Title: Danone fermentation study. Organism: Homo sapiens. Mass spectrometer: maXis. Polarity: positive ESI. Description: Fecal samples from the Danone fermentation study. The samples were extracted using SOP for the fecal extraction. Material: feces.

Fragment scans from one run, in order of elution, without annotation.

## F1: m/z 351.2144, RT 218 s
<peaks>
351.2135 <100>
349.1626 <11>
349.1917 <8>
333.1987 <2>
249.1482 <2>
334.2022 <2>
175.1113 <1>
335.2015 <1>
305.1748 <1>
317.2108 <1>
</peaks>

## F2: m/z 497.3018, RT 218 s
<peaks>
89.0586 <100>
133.0845 <67>
155.1025 <45>
177.1126 <36>
495.2852 <22>
146.0931 <20>
102.0666 <20>
199.1281 <19>
494.2748 <17>
289.1400 <16>
</peaks>

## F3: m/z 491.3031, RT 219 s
<peaks>
133.0853 <100>
89.0593 <37>
124.0824 <29>
177.1094 <29>
188.1055 <22>
80.0550 <21>
102.0646 <18>
155.0986 <17>
142.0903 <16>
199.1273 <15>
</peaks>

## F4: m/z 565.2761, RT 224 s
<peaks>
337.1046 <100>
338.1056 <17>
177.1114 <10>
133.0843 <10>
251.1589 <9>
89.0592 <8>
563.3384 <8>
210.1190 <6>
249.1451 <6>
563.2841 <5>
</peaks>

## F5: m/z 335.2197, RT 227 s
<peaks>
335.2156 <100>
149.0600 <92>
150.0622 <89>
230.0701 <25>
277.1801 <22>
333.2024 <21>
222.1483 <16>
105.0327 <15>
197.0125 <15>
199.0966 <15>
</peaks>

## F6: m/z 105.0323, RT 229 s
<peaks>
105.0337 <100>
77.0391 <17>
86.0615 <6>
77.0250 <5>
95.0385 <5>
</peaks>

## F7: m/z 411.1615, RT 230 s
<peaks>
411.1658 <100>
351.1454 <40>
409.2593 <31>
409.2263 <27>
393.2246 <20>
245.1219 <18>
149.0550 <18>
199.0957 <18>
409.0816 <17>
275.8982 <16>
</peaks>

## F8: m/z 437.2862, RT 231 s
<peaks>
437.2865 <100>
435.2716 <50>
435.2321 <33>
435.1977 <19>
227.1250 <17>
149.0590 <13>
225.1111 <11>
419.2330 <11>
401.2492 <10>
221.0535 <9>
</peaks>

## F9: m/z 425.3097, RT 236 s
<peaks>
117.0892 <100>
175.1312 <67>
425.3034 <53>
258.1035 <22>
233.1732 <19>
118.0916 <19>
135.1038 <18>
423.1985 <17>
423.2451 <17>
253.0141 <16>
</peaks>

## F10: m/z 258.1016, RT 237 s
<peaks>
258.1025 <100>
215.0233 <57>
163.0740 <36>
197.0118 <35>
197.0837 <26>
105.0323 <24>
179.0027 <20>
164.0783 <16>
160.9910 <14>
206.0867 <13>
</peaks>

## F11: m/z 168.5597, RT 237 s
<peaks>
105.0331 <100>
166.0571 <58>
157.0496 <52>
148.9883 <16>
149.0115 <15>
112.9889 <15>
114.9839 <12>
87.0800 <10>
151.1107 <9>
162.0061 <8>
</peaks>

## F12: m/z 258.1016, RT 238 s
<peaks>
258.1022 <100>
215.0224 <29>
163.0748 <25>
197.0119 <23>
197.0838 <22>
164.0782 <18>
105.0326 <16>
206.0869 <13>
179.0023 <13>
117.0898 <8>
</peaks>

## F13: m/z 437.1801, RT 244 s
<peaks>
435.2705 <100>
437.1745 <59>
435.2377 <26>
332.1497 <10>
319.1512 <9>
149.0947 <8>
377.2269 <8>
420.2867 <7>
285.1020 <7>
381.3262 <7>
</peaks>

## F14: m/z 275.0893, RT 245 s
<peaks>
275.0909 <100>
179.0041 <10>
107.0887 <8>
187.0671 <7>
191.0626 <7>
166.0634 <6>
157.0913 <6>
219.1315 <6>
131.0086 <6>
197.0148 <5>
</peaks>

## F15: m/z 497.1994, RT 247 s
<peaks>
259.0942 <100>
261.1101 <67>
497.2005 <38>
260.0956 <17>
262.1149 <6>
377.1562 <6>
437.1797 <4>
</peaks>

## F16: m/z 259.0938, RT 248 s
<peaks>
259.0936 <100>
259.0253 <1>
</peaks>

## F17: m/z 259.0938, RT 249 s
<peaks>
259.0938 <100>
259.0240 <1>
258.1064 <1>
</peaks>

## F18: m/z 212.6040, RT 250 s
<peaks>
149.0594 <100>
105.0325 <32>
150.0621 <17>
133.1021 <8>
135.1126 <6>
106.0355 <5>
160.9854 <5>
133.0538 <4>
151.0713 <4>
193.0740 <4>
</peaks>

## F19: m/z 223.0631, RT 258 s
<peaks>
223.0644 <100>
209.0064 <31>
190.9978 <25>
207.0363 <23>
139.1169 <18>
196.9769 <18>
200.1076 <16>
200.9713 <16>
163.0818 <15>
165.1301 <14>
</peaks>

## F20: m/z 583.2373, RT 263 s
<peaks>
583.2398 <100>
523.2109 <22>
463.1996 <15>
201.1287 <14>
403.1713 <10>
580.3544 <9>
581.3581 <7>
337.1009 <7>
143.0845 <6>
464.1968 <6>
</peaks>

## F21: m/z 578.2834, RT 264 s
<peaks>
337.1031 <100>
261.1093 <59>
338.1100 <31>
365.1358 <28>
441.2129 <17>
262.1131 <15>
575.3206 <13>
366.1356 <11>
201.1267 <10>
337.0565 <9>
</peaks>

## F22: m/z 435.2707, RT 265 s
<peaks>
435.2707 <100>
433.2530 <30>
125.0981 <6>
191.1000 <6>
233.0775 <6>
209.0779 <5>
227.1326 <5>
315.0783 <5>
189.1182 <5>
250.1575 <5>
</peaks>

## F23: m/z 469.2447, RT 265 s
<peaks>
261.1103 <100>
233.0815 <24>
381.0952 <19>
258.0851 <18>
83.0489 <18>
262.1043 <16>
467.2639 <16>
145.1004 <14>
148.9885 <14>
467.0958 <13>
</peaks>

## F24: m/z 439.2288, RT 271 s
<peaks>
439.2307 <100>
437.2574 <19>
437.2865 <19>
437.1553 <18>
184.0695 <17>
245.0857 <12>
384.1096 <12>
149.0661 <9>
273.1104 <9>
109.0645 <9>
</peaks>

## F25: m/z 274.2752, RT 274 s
<peaks>
274.2767 <100>
142.8534 <7>
253.0926 <6>
230.1447 <5>
237.1536 <5>
170.9065 <5>
106.0866 <4>
272.2069 <4>
88.0766 <4>
101.0229 <4>
</peaks>

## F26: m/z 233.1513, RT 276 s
<peaks>
233.1511 <100>
105.0308 <12>
175.1458 <11>
171.0849 <10>
215.0179 <10>
138.0455 <9>
94.0453 <9>
143.9500 <9>
225.1691 <9>
131.0589 <8>
</peaks>

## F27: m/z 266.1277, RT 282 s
<peaks>
182.0349 <100>
219.0541 <90>
210.0675 <89>
237.0648 <52>
191.0403 <52>
140.0047 <50>
89.0222 <48>
154.0014 <47>
163.0071 <46>
238.0985 <35>
</peaks>

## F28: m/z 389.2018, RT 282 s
<peaks>
266.1271 <100>
238.0961 <67>
210.0644 <21>
154.0029 <17>
182.0347 <17>
219.0572 <16>
321.1203 <15>
140.0042 <14>
237.0652 <8>
190.9874 <8>
</peaks>

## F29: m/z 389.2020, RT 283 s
<peaks>
266.1285 <100>
238.0974 <29>
210.0661 <26>
182.0346 <14>
219.0644 <13>
389.2044 <13>
154.0034 <9>
275.1332 <9>
209.1512 <8>
307.0000 <8>
</peaks>

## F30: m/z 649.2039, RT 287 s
<peaks>
337.1053 <100>
335.0871 <29>
338.1091 <10>
336.0934 <4>
337.2335 <4>
335.2253 <4>
339.1102 <3>
</peaks>

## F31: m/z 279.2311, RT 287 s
<peaks>
279.2343 <100>
81.0707 <33>
135.1155 <26>
195.0993 <18>
123.1156 <18>
243.2055 <18>
151.1469 <16>
127.1116 <15>
105.0325 <14>
136.1188 <14>
</peaks>

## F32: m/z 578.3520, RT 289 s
<peaks>
337.1043 <100>
261.1078 <38>
338.1111 <31>
365.1409 <23>
227.1255 <12>
267.1551 <11>
575.3027 <11>
525.3032 <10>
373.2238 <9>
189.1073 <9>
</peaks>

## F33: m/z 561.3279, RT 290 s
<peaks>
561.3334 <100>
559.3294 <40>
387.2457 <39>
227.1239 <31>
401.2139 <29>
525.2971 <29>
544.3226 <29>
125.0976 <28>
543.3039 <25>
373.2161 <24>
</peaks>

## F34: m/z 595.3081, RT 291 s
<peaks>
595.3090 <100>
593.3281 <16>
592.4163 <13>
337.1027 <11>
357.2069 <10>
409.2137 <9>
215.1442 <9>
228.1308 <8>
435.2064 <8>
463.2008 <8>
</peaks>

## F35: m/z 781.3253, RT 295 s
<peaks>
781.3266 <100>
721.3055 <36>
541.2411 <11>
279.1689 <10>
167.0844 <8>
722.3080 <8>
129.0727 <7>
95.0480 <6>
451.0443 <6>
181.1017 <6>
</peaks>

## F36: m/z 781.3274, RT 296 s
<peaks>
781.3201 <100>
721.3004 <41>
722.3009 <23>
661.2739 <12>
541.2471 <10>
117.0682 <9>
339.1943 <9>
143.0865 <8>
481.2197 <8>
279.1817 <8>
</peaks>

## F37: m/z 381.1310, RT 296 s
<peaks>
379.1163 <100>
381.1274 <98>
283.1255 <15>
157.1090 <13>
372.6783 <11>
379.0807 <11>
281.0481 <10>
271.1870 <10>
332.1140 <10>
131.0837 <9>
</peaks>

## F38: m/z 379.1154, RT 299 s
<peaks>
379.1117 <100>
377.2290 <10>
362.2231 <8>
369.1487 <7>
377.1929 <7>
344.2740 <6>
197.0065 <6>
247.1254 <6>
125.0945 <6>
199.0053 <6>
</peaks>

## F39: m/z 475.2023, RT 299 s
<peaks>
163.0755 <100>
475.2075 <75>
149.0211 <27>
149.0592 <27>
415.1838 <21>
355.1636 <20>
173.1339 <20>
105.0338 <17>
89.0554 <17>
361.1323 <13>
</peaks>

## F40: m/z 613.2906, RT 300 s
<peaks>
613.2858 <100>
425.1784 <36>
245.0712 <35>
365.1335 <26>
611.2595 <26>
611.3293 <25>
227.1263 <21>
227.0611 <20>
597.3231 <17>
221.1380 <14>
</peaks>

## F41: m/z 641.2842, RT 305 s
<peaks>
641.2883 <100>
227.1269 <29>
263.0792 <24>
245.0694 <23>
453.1828 <17>
471.1897 <15>
337.1056 <14>
324.1446 <9>
283.0832 <8>
338.1107 <8>
</peaks>

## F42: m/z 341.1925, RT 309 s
<peaks>
341.1939 <100>
163.0746 <80>
105.0332 <32>
339.1144 <21>
215.0580 <8>
183.1207 <7>
277.2150 <7>
259.1645 <6>
226.1290 <5>
91.0388 <5>
</peaks>

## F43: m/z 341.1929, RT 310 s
<peaks>
341.1918 <100>
163.0740 <38>
105.0330 <13>
339.1726 <6>
285.1266 <5>
339.1170 <5>
269.1324 <5>
227.0652 <3>
270.1590 <3>
101.0774 <3>
</peaks>

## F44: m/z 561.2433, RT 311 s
<peaks>
561.2467 <100>
501.2254 <54>
441.1993 <18>
559.3348 <16>
381.1741 <15>
447.2772 <14>
387.2303 <13>
335.1772 <12>
408.2473 <12>
279.1945 <11>
</peaks>

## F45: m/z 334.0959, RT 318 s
<peaks>
149.0590 <100>
334.0971 <30>
150.0626 <14>
105.0322 <12>
197.0116 <4>
215.0228 <3>
</peaks>

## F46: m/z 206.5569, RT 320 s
<peaks>
105.0330 <100>
197.0121 <39>
204.0567 <33>
195.0508 <26>
106.0359 <16>
187.1153 <16>
160.9888 <12>
179.0023 <12>
99.0477 <10>
165.1115 <10>
</peaks>

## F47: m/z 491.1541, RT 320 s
<peaks>
334.0969 <100>
149.0592 <17>
335.1002 <11>
105.0324 <9>
475.1068 <8>
197.0113 <5>
179.0022 <4>
371.0800 <4>
215.0225 <4>
</peaks>

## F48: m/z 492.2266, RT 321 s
<peaks>
334.0961 <100>
149.0591 <22>
335.0984 <10>
475.1066 <9>
105.0326 <8>
179.0009 <6>
197.0116 <6>
215.0221 <5>
389.0876 <3>
184.0721 <3>
</peaks>

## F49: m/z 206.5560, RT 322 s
<peaks>
105.0326 <100>
197.0120 <28>
195.0533 <15>
179.0023 <14>
106.0363 <12>
150.9839 <12>
165.1099 <10>
148.0874 <9>
95.0499 <6>
143.9988 <5>
</peaks>

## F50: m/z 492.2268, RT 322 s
<peaks>
334.0966 <100>
149.0588 <22>
335.1008 <13>
475.1056 <10>
105.0325 <9>
215.0238 <6>
371.0798 <6>
197.0115 <5>
179.0012 <4>
160.9898 <4>
</peaks>

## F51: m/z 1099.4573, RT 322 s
<peaks>
1099.4617 <100>
1039.4351 <9>
919.4045 <5>
979.4134 <5>
1040.4392 <4>
799.3463 <4>
1095.5033 <4>
980.4136 <4>
537.2780 <3>
859.3593 <3>
</peaks>

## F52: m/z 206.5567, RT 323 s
<peaks>
105.0336 <100>
197.0136 <35>
204.0521 <21>
178.9999 <16>
165.1106 <9>
166.1006 <9>
198.0143 <9>
195.0479 <8>
150.9848 <6>
106.0329 <6>
</peaks>

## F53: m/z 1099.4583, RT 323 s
<peaks>
1099.4570 <100>
1039.4312 <9>
919.3886 <6>
979.4167 <6>
1040.4355 <6>
980.4087 <5>
739.3297 <4>
799.3426 <3>
859.3795 <3>
477.2602 <3>
</peaks>

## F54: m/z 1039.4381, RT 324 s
<peaks>
1039.4342 <100>
979.4240 <26>
365.1307 <12>
799.3567 <11>
417.2331 <9>
859.3735 <9>
919.3945 <8>
128.0656 <8>
739.3454 <7>
119.0828 <7>
</peaks>

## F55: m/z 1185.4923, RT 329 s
<peaks>
1185.4958 <100>
1125.4651 <15>
1126.4706 <12>
1065.4529 <11>
1005.4390 <7>
945.4101 <6>
1066.4553 <6>
705.3277 <5>
1127.4647 <5>
1006.4354 <4>
</peaks>

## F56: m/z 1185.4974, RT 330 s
<peaks>
1185.4923 <100>
1125.4830 <12>
1126.4891 <10>
1065.4407 <8>
1005.4176 <6>
945.4019 <5>
1007.4496 <3>
1066.4413 <3>
886.3860 <3>
885.3980 <3>
</peaks>

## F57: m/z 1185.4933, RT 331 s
<peaks>
1185.4929 <100>
1126.4784 <12>
1125.4757 <11>
1065.4518 <10>
1006.4301 <6>
1066.4403 <5>
1005.4172 <4>
765.3336 <4>
945.3920 <4>
705.3260 <3>
</peaks>

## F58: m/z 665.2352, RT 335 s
<peaks>
351.1198 <100>
337.1054 <50>
352.1231 <17>
338.1072 <10>
353.1258 <4>
</peaks>

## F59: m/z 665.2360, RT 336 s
<peaks>
351.1197 <100>
337.1046 <77>
352.1226 <19>
338.1083 <16>
353.1279 <3>
</peaks>

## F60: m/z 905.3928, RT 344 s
<peaks>
905.3928 <100>
845.3890 <23>
209.1324 <16>
847.3781 <12>
622.3646 <12>
903.5402 <12>
725.3296 <11>
347.1843 <9>
280.1243 <9>
545.2596 <8>
</peaks>

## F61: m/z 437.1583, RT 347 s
<peaks>
437.1615 <100>
435.2694 <15>
421.3429 <14>
196.1124 <13>
414.2352 <13>
211.1601 <12>
142.9471 <11>
219.2014 <11>
199.1376 <10>
298.1543 <10>
</peaks>

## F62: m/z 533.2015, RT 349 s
<peaks>
362.1284 <100>
503.1381 <18>
163.0738 <18>
105.0327 <14>
363.1311 <8>
504.1389 <6>
215.0228 <4>
179.0013 <4>
197.0125 <3>
</peaks>

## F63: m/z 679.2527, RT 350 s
<peaks>
337.1046 <100>
365.1362 <52>
338.1084 <17>
366.1408 <13>
676.3984 <4>
</peaks>

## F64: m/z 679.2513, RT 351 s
<peaks>
337.1047 <100>
365.1352 <59>
338.1077 <21>
366.1387 <12>
676.3996 <3>
676.8986 <3>
</peaks>

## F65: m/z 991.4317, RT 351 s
<peaks>
991.4240 <100>
931.4016 <25>
373.1960 <19>
571.2748 <18>
339.2909 <15>
131.0837 <12>
193.0992 <12>
512.2676 <11>
235.1517 <10>
901.5448 <10>
</peaks>

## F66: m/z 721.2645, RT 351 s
<peaks>
365.1353 <100>
379.1140 <49>
366.1390 <26>
163.0761 <24>
380.1209 <12>
367.1460 <4>
717.9421 <4>
381.1085 <4>
</peaks>

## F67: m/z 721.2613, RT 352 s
<peaks>
365.1356 <100>
379.1159 <55>
163.0753 <31>
366.1389 <23>
380.1182 <12>
367.1383 <4>
718.4512 <3>
</peaks>

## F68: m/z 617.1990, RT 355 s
<peaks>
617.1988 <100>
365.1407 <11>
121.0982 <9>
89.0597 <9>
367.2299 <9>
614.4166 <9>
615.3762 <8>
188.1046 <7>
425.2157 <7>
198.9989 <6>
</peaks>

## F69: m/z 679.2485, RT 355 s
<peaks>
365.1352 <100>
337.1047 <58>
366.1397 <22>
338.1086 <9>
367.1427 <6>
676.4045 <5>
337.2046 <3>
</peaks>

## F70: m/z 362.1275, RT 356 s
<peaks>
163.0746 <100>
105.0324 <25>
164.0782 <13>
362.1273 <10>
</peaks>

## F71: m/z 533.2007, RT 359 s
<peaks>
362.1284 <100>
163.0749 <23>
503.1375 <14>
363.1306 <10>
105.0326 <10>
399.1127 <7>
149.0589 <4>
521.1485 <4>
301.1084 <4>
504.1428 <4>
</peaks>

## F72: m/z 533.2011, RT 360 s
<peaks>
362.1282 <100>
163.0747 <20>
363.1307 <13>
503.1381 <12>
105.0326 <9>
399.1115 <6>
149.0591 <4>
301.1096 <4>
504.1395 <4>
197.0127 <3>
</peaks>

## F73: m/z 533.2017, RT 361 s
<peaks>
362.1283 <100>
503.1381 <16>
163.0744 <15>
363.1306 <10>
105.0328 <10>
399.1121 <7>
504.1404 <5>
301.1091 <5>
521.1480 <4>
197.0117 <4>
</peaks>

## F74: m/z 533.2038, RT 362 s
<peaks>
362.1288 <100>
163.0748 <18>
503.1390 <14>
105.0328 <11>
363.1310 <10>
399.1126 <9>
521.1483 <6>
197.0115 <5>
504.1426 <4>
215.0229 <3>
</peaks>

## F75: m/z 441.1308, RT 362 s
<peaks>
163.0747 <100>
105.0341 <14>
101.0722 <11>
343.1514 <7>
100.0741 <6>
164.0770 <6>
</peaks>

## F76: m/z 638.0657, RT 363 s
<peaks>
133.0850 <100>
638.0591 <75>
89.0585 <62>
177.1121 <60>
221.1380 <35>
636.4064 <30>
636.0682 <26>
365.1371 <23>
166.0900 <23>
291.2321 <23>
</peaks>

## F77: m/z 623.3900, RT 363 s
<peaks>
365.1372 <100>
623.3825 <27>
133.0851 <26>
366.1391 <25>
89.0590 <23>
177.1115 <18>
621.3992 <10>
621.7294 <9>
247.2058 <8>
291.2333 <8>
</peaks>

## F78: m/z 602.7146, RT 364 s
<peaks>
89.0582 <100>
133.0852 <95>
177.1122 <78>
121.0643 <42>
221.1392 <35>
124.0801 <35>
102.0673 <30>
85.0997 <30>
365.1370 <28>
199.1250 <24>
</peaks>

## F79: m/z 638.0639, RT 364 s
<peaks>
638.0586 <100>
133.0860 <82>
89.0585 <66>
177.1119 <64>
221.1378 <39>
210.1184 <37>
636.0723 <36>
636.4055 <34>
166.0901 <31>
291.2317 <29>
</peaks>

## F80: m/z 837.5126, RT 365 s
<peaks>
837.5046 <100>
835.0263 <63>
835.5266 <54>
133.0853 <15>
89.0578 <10>
177.1132 <9>
221.1404 <7>
291.2306 <5>
834.4977 <5>
247.2053 <5>
</peaks>

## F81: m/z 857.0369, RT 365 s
<peaks>
857.0379 <100>
854.5646 <43>
133.0847 <43>
855.0600 <41>
89.0583 <29>
247.2048 <22>
291.2326 <18>
177.1130 <16>
853.5840 <12>
87.0431 <9>
</peaks>

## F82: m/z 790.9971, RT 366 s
<peaks>
790.9974 <100>
133.0847 <49>
788.5222 <47>
789.0233 <41>
89.0583 <39>
177.1125 <34>
247.2056 <22>
291.2303 <18>
221.1374 <14>
451.2296 <9>
</peaks>

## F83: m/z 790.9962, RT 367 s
<peaks>
790.9971 <100>
788.5209 <49>
789.0220 <48>
133.0845 <31>
89.0586 <24>
177.1109 <15>
247.2047 <15>
291.2310 <14>
87.0427 <9>
221.1374 <7>
</peaks>

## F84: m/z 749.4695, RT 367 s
<peaks>
746.9716 <100>
747.4720 <74>
133.0848 <30>
89.0586 <26>
177.1114 <21>
221.1383 <14>
291.2330 <13>
247.2054 <12>
121.0635 <8>
199.1261 <7>
</peaks>

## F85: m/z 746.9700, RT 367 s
<peaks>
746.9714 <100>
744.4941 <47>
133.0850 <43>
744.9975 <37>
89.0583 <29>
177.1127 <22>
247.2057 <20>
291.2307 <17>
221.1394 <16>
87.0428 <9>
</peaks>

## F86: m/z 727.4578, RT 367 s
<peaks>
724.9591 <100>
725.4590 <68>
89.0582 <33>
133.0847 <32>
177.1119 <24>
221.1391 <17>
247.2053 <17>
291.2324 <15>
265.1640 <11>
243.1525 <9>
</peaks>

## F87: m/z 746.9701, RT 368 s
<peaks>
746.9709 <100>
744.4927 <39>
744.9952 <30>
133.0850 <26>
89.0584 <19>
177.1115 <19>
291.2300 <11>
221.1385 <11>
247.2051 <11>
738.4570 <8>
</peaks>

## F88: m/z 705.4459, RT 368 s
<peaks>
702.9446 <100>
703.4465 <76>
133.0851 <47>
89.0586 <36>
177.1117 <27>
365.1350 <22>
221.1380 <18>
247.2061 <16>
291.2296 <15>
243.1508 <12>
</peaks>

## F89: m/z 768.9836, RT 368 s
<peaks>
768.9836 <100>
766.5081 <53>
767.0109 <44>
133.0845 <38>
89.0586 <30>
177.1119 <21>
291.2305 <16>
247.2048 <15>
221.1378 <12>
451.2290 <8>
</peaks>

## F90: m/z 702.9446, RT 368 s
<peaks>
702.9451 <100>
700.4678 <61>
700.9692 <46>
133.0850 <31>
89.0585 <23>
177.1116 <20>
691.9551 <14>
221.1383 <12>
291.2315 <12>
247.2045 <12>
</peaks>

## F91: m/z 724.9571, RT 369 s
<peaks>
724.9583 <100>
722.4810 <75>
722.9831 <60>
133.0849 <37>
89.0581 <29>
177.1120 <21>
247.2052 <17>
713.9682 <16>
291.2317 <15>
714.4695 <11>
</peaks>

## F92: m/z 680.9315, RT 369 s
<peaks>
680.9324 <100>
678.4554 <69>
133.0853 <47>
678.9577 <43>
89.0585 <39>
177.1120 <24>
669.9412 <21>
247.2058 <21>
291.2322 <19>
365.1363 <15>
</peaks>

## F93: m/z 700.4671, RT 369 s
<peaks>
700.4700 <100>
133.0851 <54>
89.0585 <39>
247.2061 <28>
177.1112 <23>
291.2311 <21>
691.9554 <20>
694.4348 <17>
692.4570 <14>
121.0640 <12>
</peaks>

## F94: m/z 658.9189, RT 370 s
<peaks>
658.9191 <100>
656.4418 <44>
133.0850 <33>
656.9443 <29>
89.0584 <28>
177.1115 <20>
247.2063 <17>
650.4064 <14>
650.9077 <14>
647.9291 <13>
</peaks>

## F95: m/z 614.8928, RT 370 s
<peaks>
614.8929 <100>
133.0851 <47>
89.0586 <36>
177.1121 <32>
606.3802 <23>
612.9152 <23>
612.4166 <22>
603.9015 <19>
291.2326 <18>
247.2052 <18>
</peaks>

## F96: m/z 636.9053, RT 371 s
<peaks>
636.9052 <100>
133.0854 <43>
89.0582 <36>
634.4298 <28>
177.1116 <28>
634.9311 <25>
247.2056 <20>
628.3947 <20>
291.2326 <16>
625.9166 <15>
</peaks>

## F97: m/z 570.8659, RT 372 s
<peaks>
570.8652 <100>
133.0855 <53>
568.2237 <44>
89.0584 <43>
562.3541 <36>
177.1112 <33>
562.8555 <24>
559.8778 <22>
499.2850 <21>
291.2320 <20>
</peaks>

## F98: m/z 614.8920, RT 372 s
<peaks>
614.8939 <100>
133.0851 <52>
89.0586 <34>
177.1120 <25>
612.4167 <23>
606.3783 <21>
121.0637 <19>
606.8844 <19>
247.2042 <18>
612.9158 <15>
</peaks>

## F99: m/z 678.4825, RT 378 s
<peaks>
678.4781 <100>
365.1353 <74>
379.1495 <59>
337.1051 <43>
89.0585 <28>
380.1526 <21>
133.0843 <19>
247.2058 <18>
366.1365 <18>
291.2325 <17>
</peaks>

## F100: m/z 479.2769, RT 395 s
<peaks>
219.0054 <100>
479.2759 <61>
465.3791 <49>
136.9989 <45>
349.1397 <33>
405.2046 <25>
423.2164 <19>
191.0083 <18>
133.0843 <15>
293.0805 <12>
</peaks>

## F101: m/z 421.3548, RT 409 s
<peaks>
239.1480 <100>
421.3547 <72>
89.0585 <72>
133.0855 <64>
177.1107 <16>
85.1000 <16>
151.0968 <14>
183.2119 <11>
113.1326 <8>
240.1526 <8>
</peaks>

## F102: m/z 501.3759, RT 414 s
<peaks>
501.3774 <100>
499.3725 <20>
499.2797 <2>
147.1138 <2>
498.2729 <2>
498.3617 <1>
499.2257 <1>
317.8914 <1>
117.0843 <1>
127.0436 <1>
</peaks>

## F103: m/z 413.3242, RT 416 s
<peaks>
413.3226 <100>
411.3603 <10>
157.1043 <4>
149.0591 <3>
411.2944 <2>
81.0688 <2>
147.0809 <2>
154.8895 <2>
411.2100 <1>
97.0596 <1>
</peaks>

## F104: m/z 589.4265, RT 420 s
<peaks>
589.4299 <100>
409.3459 <10>
410.3532 <3>
587.4117 <1>
411.3651 <1>
586.4781 <1>
411.3503 <1>
587.3437 <1>
163.1254 <1>
133.0876 <1>
</peaks>

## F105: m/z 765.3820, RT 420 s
<peaks>
451.2666 <100>
337.1046 <38>
452.2694 <32>
453.2723 <7>
338.1028 <7>
761.5793 <5>
763.5062 <4>
761.4588 <3>
</peaks>

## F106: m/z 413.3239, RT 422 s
<peaks>
413.3241 <100>
411.3632 <10>
411.3066 <4>
171.0781 <1>
275.2713 <1>
159.1127 <1>
135.1181 <1>
129.0919 <1>
196.8780 <1>
395.3648 <1>
</peaks>

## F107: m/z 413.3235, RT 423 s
<peaks>
413.3250 <100>
411.3623 <18>
411.3124 <3>
81.0684 <1>
275.2788 <1>
163.1512 <1>
161.0977 <1>
411.2111 <1>
163.1108 <1>
119.0842 <1>
</peaks>

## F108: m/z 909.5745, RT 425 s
<peaks>
909.5723 <100>
863.5740 <18>
907.5540 <17>
906.0074 <15>
906.6221 <14>
906.4893 <13>
907.5001 <12>
87.0436 <12>
906.5335 <12>
905.5127 <10>
</peaks>

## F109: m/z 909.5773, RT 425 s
<peaks>
909.5723 <100>
907.5560 <20>
863.5480 <17>
906.5161 <13>
907.0019 <13>
906.5776 <9>
906.0155 <9>
905.6161 <8>
495.2617 <7>
726.9359 <7>
</peaks>

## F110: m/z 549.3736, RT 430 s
<peaks>
549.3759 <100>
547.3623 <10>
337.1083 <10>
546.3978 <8>
547.4235 <5>
142.0619 <4>
115.0770 <3>
505.3441 <3>
422.2266 <3>
243.1180 <3>
</peaks>

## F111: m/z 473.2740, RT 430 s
<peaks>
471.3253 <100>
363.1690 <76>
471.3616 <56>
315.1450 <51>
419.2363 <49>
307.1095 <40>
371.2065 <36>
287.0765 <35>
113.0236 <31>
251.0439 <31>
</peaks>

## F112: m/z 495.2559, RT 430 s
<peaks>
495.2564 <100>
493.3306 <10>
283.1735 <7>
479.3963 <5>
439.1898 <4>
207.0411 <3>
475.2999 <2>
465.3815 <2>
101.0593 <2>
441.2285 <2>
</peaks>

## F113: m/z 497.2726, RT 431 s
<peaks>
497.2728 <100>
495.2560 <21>
441.2075 <15>
494.5638 <11>
495.5715 <6>
442.2087 <4>
495.3250 <4>
385.1461 <4>
283.1794 <2>
261.1080 <1>
</peaks>

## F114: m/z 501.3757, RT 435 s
<peaks>
501.3771 <100>
499.3768 <16>
498.2796 <2>
499.2880 <2>
483.3670 <1>
223.0175 <1>
89.0550 <1>
498.3710 <1>
297.0953 <1>
261.1046 <1>
</peaks>

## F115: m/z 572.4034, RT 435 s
<peaks>
117.0904 <100>
215.1441 <52>
186.1292 <34>
337.1079 <31>
81.0285 <21>
393.3495 <21>
233.1753 <20>
157.1049 <17>
313.1974 <17>
175.1299 <15>
</peaks>

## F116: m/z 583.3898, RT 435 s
<peaks>
583.3947 <100>
581.4100 <6>
581.3563 <5>
244.1636 <4>
273.1945 <4>
580.3867 <4>
567.4479 <4>
215.1456 <4>
117.0862 <4>
81.0284 <3>
</peaks>

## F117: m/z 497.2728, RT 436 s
<peaks>
497.2725 <100>
494.5635 <13>
441.2083 <13>
479.3940 <7>
495.2622 <5>
495.5707 <5>
385.1477 <3>
89.0582 <3>
177.1105 <2>
442.2060 <2>
</peaks>

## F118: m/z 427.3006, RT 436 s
<peaks>
425.2868 <100>
427.3027 <63>
425.3311 <8>
183.1160 <7>
425.3800 <5>
309.2261 <4>
370.7165 <4>
287.2817 <3>
217.1998 <3>
270.2310 <3>
</peaks>
